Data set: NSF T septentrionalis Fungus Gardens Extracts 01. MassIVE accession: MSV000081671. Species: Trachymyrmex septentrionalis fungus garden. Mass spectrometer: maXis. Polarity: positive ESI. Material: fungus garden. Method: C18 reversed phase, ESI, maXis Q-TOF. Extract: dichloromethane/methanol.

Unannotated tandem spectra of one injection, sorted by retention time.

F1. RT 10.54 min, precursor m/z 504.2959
strong (>30%): 167.993 245.220
medium (5-30%): 169.989 191.176 193.162 210.133 236.020 241.217 254.247 263.238 274.126 318.804 333.296 338.369 343.150 374.933 456.270 457.270 484.481 501.461 502.439 502.496

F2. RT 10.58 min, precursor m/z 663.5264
strong (>30%): 349.285 367.297 385.305 403.314 663.527
medium (5-30%): 235.204 265.250 339.301 350.270 368.279 375.308 386.290 397.340 401.301 411.318 549.449 550.440 631.535 645.519 646.519 649.548 661.509

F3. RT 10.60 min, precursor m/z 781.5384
strong (>30%): 779.518 781.537
medium (5-30%): 184.074 573.358 575.424 575.500 721.475 747.500 748.494 778.512 778.553
weak (<5%): 212.095 312.239 425.223 693.996 706.477 743.541 750.511 765.569 777.637 778.033 779.042

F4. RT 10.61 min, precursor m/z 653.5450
strong (>30%): 262.106 321.250 340.249 357.273 367.294 368.277 371.289 375.292 385.311 389.305 399.321 418.337 653.547
medium (5-30%): 311.261 331.276 338.260 354.269 372.277 376.285 403.320 411.351 617.518

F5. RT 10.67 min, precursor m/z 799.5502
strong (>30%): 705.521 706.526
medium (5-30%): 229.084 305.096 707.551 795.650 796.516 797.537
weak (<5%): 203.187 213.065 272.232 328.167 449.226 472.391 691.477 704.833 709.522 737.557 739.482 749.596 781.522 796.610

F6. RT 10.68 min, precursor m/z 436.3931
strong (>30%): 436.396
medium (5-30%): 275.181 337.277 350.275 378.324 434.453
weak (<5%): 202.154 231.217 256.263 258.112 310.313 320.339 336.275 346.221 351.288 352.351 383.281 393.379 419.418 433.444 433.477 434.244

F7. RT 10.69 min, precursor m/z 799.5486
strong (>30%): 705.522 706.522
medium (5-30%): 229.080 230.085 707.528 780.553 797.547
weak (<5%): 257.126 264.131 277.139 578.495 585.347 673.491 690.495 721.468 722.470 737.546 766.533 779.561 795.560 796.547 797.608

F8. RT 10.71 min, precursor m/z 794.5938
strong (>30%): 203.183 235.096 251.092 705.520
medium (5-30%): 177.164 190.060 191.073 197.078 205.083 233.077 234.082 235.047 236.052 236.100 327.304 351.297 529.496 779.554 791.708 792.530 792.579 792.628

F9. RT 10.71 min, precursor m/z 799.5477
strong (>30%): 705.522 706.524
medium (5-30%): 229.083 707.528
weak (<5%): 708.526 737.542 799.543

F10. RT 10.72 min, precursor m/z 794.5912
strong (>30%): 233.082 705.519
medium (5-30%): 175.150 177.089 181.084 187.150 190.063 192.079 195.111 197.081 205.084 207.102 215.177 217.085 217.195 234.084 236.094 251.093 269.227 347.196 477.450 721.490

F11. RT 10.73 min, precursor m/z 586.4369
strong (>30%): 418.249 474.311
medium (5-30%): 362.191 475.316 476.318 530.372 531.373 586.433
weak (<5%): 178.086 193.100 291.306 313.327 324.204 419.250 504.275 532.378 584.469 584.517

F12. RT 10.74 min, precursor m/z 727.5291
strong (>30%): 561.301
medium (5-30%): 209.099 217.053 235.155 257.122 277.211 279.147 279.204 287.206 295.203 299.272 360.329 427.249 559.398 561.360 562.294 563.298 651.503 683.525 684.567 685.540 720.464

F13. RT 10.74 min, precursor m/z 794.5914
strong (>30%): 233.080 251.094 705.521
medium (5-30%): 171.118 175.148 177.096 177.162 189.169 205.087 217.193 223.097 229.198 231.213 234.088 243.102 257.224 261.148 285.254 327.307 396.420 475.434 477.444

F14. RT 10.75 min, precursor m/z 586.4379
strong (>30%): 418.250 474.309 475.320
medium (5-30%): 362.185 419.246 530.378 531.366 584.602
weak (<5%): 174.093 190.116 377.212 476.308 561.380 583.601

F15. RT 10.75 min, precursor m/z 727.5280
strong (>30%): 189.160 217.193 237.128 244.211 269.227 360.322 385.252 561.301 562.296 727.531
medium (5-30%): 179.179 187.143 191.177 205.192 213.164 225.126 233.225 241.169 267.101 285.258 295.165 695.495

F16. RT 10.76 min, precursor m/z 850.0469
strong (>30%): 807.999
medium (5-30%): 675.980 808.997 810.018
weak (<5%): 255.154 277.119 293.188 299.207 373.072 396.416 397.425 430.095 560.258 575.490 594.406 674.476 695.995 706.512 771.549 831.652 833.665 847.696

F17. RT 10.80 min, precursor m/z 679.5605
strong (>30%): 223.205 305.092 347.271 348.320 365.300 366.255 381.318 383.292 384.279 401.298 411.358 417.327 495.261 535.469 536.471 641.481 676.538 677.394 677.490 677.541 679.558
medium (5-30%): 412.364

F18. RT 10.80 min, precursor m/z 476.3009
strong (>30%): 167.994 168.994 476.298
medium (5-30%): 169.989 201.002 206.185 214.251 224.026 271.222 289.289 303.148 336.232 356.182 391.370 400.397 413.159 451.251 472.878 473.264 474.470

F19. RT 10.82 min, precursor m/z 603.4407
strong (>30%): 207.116 220.098 241.105 260.201 270.009 348.246 507.290 543.518 600.512 601.481 601.567
medium (5-30%): 193.151 209.119 239.230 255.247 280.193 283.927 327.088 396.441 442.260 459.415 550.258

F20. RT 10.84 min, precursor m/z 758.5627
strong (>30%): 184.073 197.082 235.096
medium (5-30%): 185.076 186.077 189.172 191.140 199.087 201.024 236.102 237.114 267.090 303.276 384.237 399.256 504.240 645.513 706.526 738.548 756.515 757.041 758.569

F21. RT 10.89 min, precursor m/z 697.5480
strong (>30%): 697.548
medium (5-30%): 416.293 694.578
weak (<5%): 191.137 367.296 375.305 377.293 396.291 399.302 494.258 495.279 528.478 530.312 532.386 535.475 597.476 616.605 677.548 680.658 684.499 694.426 695.629

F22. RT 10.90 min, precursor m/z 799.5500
strong (>30%): 705.526 706.524 721.514 722.525 723.529
medium (5-30%): 192.144 201.165 214.066 267.080 292.076 316.186 375.288 389.200 407.445 691.495 706.581 707.533 724.541 767.632 772.636 779.508 797.566

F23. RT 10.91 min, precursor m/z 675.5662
strong (>30%): 375.297 411.315 671.531 672.537 673.540
medium (5-30%): 185.133 198.100 204.166 369.329 376.307 383.297 412.329 419.326 464.338 535.485 536.473 544.400 561.472 562.462 641.483 672.629 673.641

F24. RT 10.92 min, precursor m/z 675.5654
strong (>30%): 375.298 393.311 411.321 535.474 672.536 673.538
medium (5-30%): 231.097 295.222 335.333 347.259 357.297 365.283 376.313 412.321 419.326 429.375 536.489 561.449 641.490 642.490 671.529 672.661

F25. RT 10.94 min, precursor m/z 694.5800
strong (>30%): 411.322 691.386 692.393
medium (5-30%): 233.226 265.248 365.324 375.303 376.307 379.299 393.318 394.314 412.317 429.335 597.481 678.543 691.499 691.532 692.501 692.568 694.570
weak (<5%): 424.342 576.483

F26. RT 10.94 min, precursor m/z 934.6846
strong (>30%): 292.225 310.238 310.286 361.253 379.260 395.294 430.274 448.276 449.289 466.297 494.363 495.361 625.449 626.460 721.556 930.670 931.235 931.641 932.146 932.241 932.657
medium (5-30%): 846.637

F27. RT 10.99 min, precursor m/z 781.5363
strong (>30%): 781.537
medium (5-30%): 246.149 290.134 318.140 336.144 763.525 764.541
weak (<5%): 184.072 197.080 244.131 275.147 337.145 377.206 477.264 545.324 597.485 613.386 681.454 682.457 693.993 712.522 721.479

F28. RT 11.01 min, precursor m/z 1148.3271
strong (>30%): 299.061 355.069 356.073 371.101 429.088 430.088 445.122
medium (5-30%): 223.063 239.096 281.049 300.061 301.058 357.064 359.029 360.031 361.025 372.101 373.088 431.084 432.086 447.109 503.107

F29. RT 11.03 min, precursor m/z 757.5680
strong (>30%): 184.072 757.573
medium (5-30%): 197.081 237.112 289.145 645.468 711.519 725.555 755.501
weak (<5%): 200.151 213.129 235.090 293.290 299.153 349.249 446.141 515.393 698.547 723.535 727.486 754.556 755.660

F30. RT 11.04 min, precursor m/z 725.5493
strong (>30%): 235.095 723.508
medium (5-30%): 197.080 205.088 237.113 305.173 409.279 583.350 684.427 685.510 686.511
weak (<5%): 181.057 188.152 198.096 199.024 205.255 236.115 279.074 327.181 330.189 367.152 439.390
